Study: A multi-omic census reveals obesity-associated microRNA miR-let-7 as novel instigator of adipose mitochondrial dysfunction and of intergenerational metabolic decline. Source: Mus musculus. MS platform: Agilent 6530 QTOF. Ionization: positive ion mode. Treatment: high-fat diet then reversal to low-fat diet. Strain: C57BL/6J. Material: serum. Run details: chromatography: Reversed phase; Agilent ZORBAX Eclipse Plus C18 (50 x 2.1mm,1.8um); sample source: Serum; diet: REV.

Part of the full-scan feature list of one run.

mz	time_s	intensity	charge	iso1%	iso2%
293.139	368	8.6e2	-	-	-
158.964	368	8.1e2	-	-	-
321.171	369	8.8e2	-	-	-
222.168	369	7.1e2	-	-	-
178.122	369	6.7e2	-	-	-
121.140	369	2.1e3	-	-	-
219.141	369	1.1e3	-	-	-
156.044	369	6.8e2	-	-	-
342.371	370	3.3e3	1	29	-
247.131	370	1.6e3	-	-	-
184.985	370	7.5e2	-	-	-
136.050	371	1.1e3	-	-	-
182.978	371	1.1e3	-	-	-
277.150	371	8.5e2	-	-	-
255.160	371	3.9e3	1	23	-
272.184	371	1.5e3	-	-	-
121.169	371	1.2e3	-	-	-
288.173	371	6.9e2	-	-	-
276.160	373	1.7e3	-	-	-
442.298	373	1.1e3	-	-	-
100.156	373	9.3e2	-	-	-
487.171	374	1.3e3	-	-	-
409.225	374	1.2e3	-	-	-
480.231	374	9.1e2	-	-	-
503.138	374	7.9e2	-	-	-
261.148	375	3.3e3	-	-	-
943.988	375	1.4e3	-	-	-
288.099	375	8.8e2	-	-	-
158.962	375	8.2e2	-	-	-
228.266	375	1.5e3	-	-	-
479.225	375	2.4e3	-	-	-
335.216	375	8.3e2	-	-	-
121.171	376	1.2e3	-	-	-
351.210	376	7.1e2	-	-	-
294.170	376	9.1e2	-	-	-
421.320	376	7.5e2	-	-	-
195.172	377	1.4e3	-	-	-
391.209	377	3.8e3	-	-	-
262.143	377	1.4e3	-	-	-
330.337	377	1.3e3	-	-	-
386.253	377	8.8e2	-	-	-
558.417	377	7.8e2	-	-	-
323.183	377	9.2e2	-	-	-
369.225	377	8.6e2	-	-	-
457.273	378	1.1e3	-	-	-
106.086	378	9.2e2	-	-	-
421.314	378	7.6e2	-	-	-
433.324	378	6.7e2	-	-	-
274.199	378	7.7e2	-	-	-
348.207	378	6.8e2	-	-	-
279.159	379	1.8e3	-	-	-
217.108	379	7.9e2	-	-	-
223.986	379	8.5e2	-	-	-
249.113	379	1.3e3	-	-	-
294.174	379	9.3e2	-	-	-
309.132	380	2.6e3	-	-	-
250.204	380	1.1e3	-	-	-
228.271	380	1.1e3	-	-	-
304.176	380	1.4e3	-	-	-
342.374	381	3.1e3	1	25	-
136.049	381	1.1e3	-	-	-
424.240	381	9.4e2	-	-	-
172.168	381	1.9e3	-	-	-
191.072	381	1.3e3	-	-	-
327.213	381	7.3e2	-	-	-
156.041	381	6.8e2	-	-	-
367.210	382	2.5e3	-	-	-
345.227	382	1.9e3	-	-	-
205.146	382	8.6e2	-	-	-
402.240	382	2.3e3	-	-	-
263.129	382	1.9e3	-	-	-
264.269	382	9.3e2	-	-	-
223.990	382	8.6e2	-	-	-
493.246	382	8.5e2	-	-	-
418.279	383	8.6e2	-	-	-
351.214	383	8.5e2	-	-	-
482.213	383	7.3e2	-	-	-
439.209	383	1.8e3	1	29	-
402.358	383	1.1e3	-	-	-
269.176	383	1.5e3	-	-	-
293.170	383	7.4e2	-	-	-
222.185	384	1.7e3	-	-	-
487.170	384	1.3e3	-	-	-
503.148	384	7.1e2	-	-	-
311.186	384	3.5e3	-	-	-
245.080	384	2.0e3	-	-	-
433.331	384	8.3e2	-	-	-
81.069	384	7.5e2	-	-	-
137.133	384	1.4e3	-	-	-
332.331	385	4.0e3	1	25	-
227.199	385	1.9e3	-	-	-
452.205	385	1.3e3	-	-	-
473.133	385	2.6e3	1	25	-
493.237	385	1.1e3	-	-	-
526.394	385	7.4e2	-	-	-
147.074	386	7.2e2	-	-	-
421.317	386	1.1e3	-	-	-
136.052	386	9.2e2	-	-	-
351.209	386	7.6e2	-	-	-
468.309	386	3.0e3	1	36	-
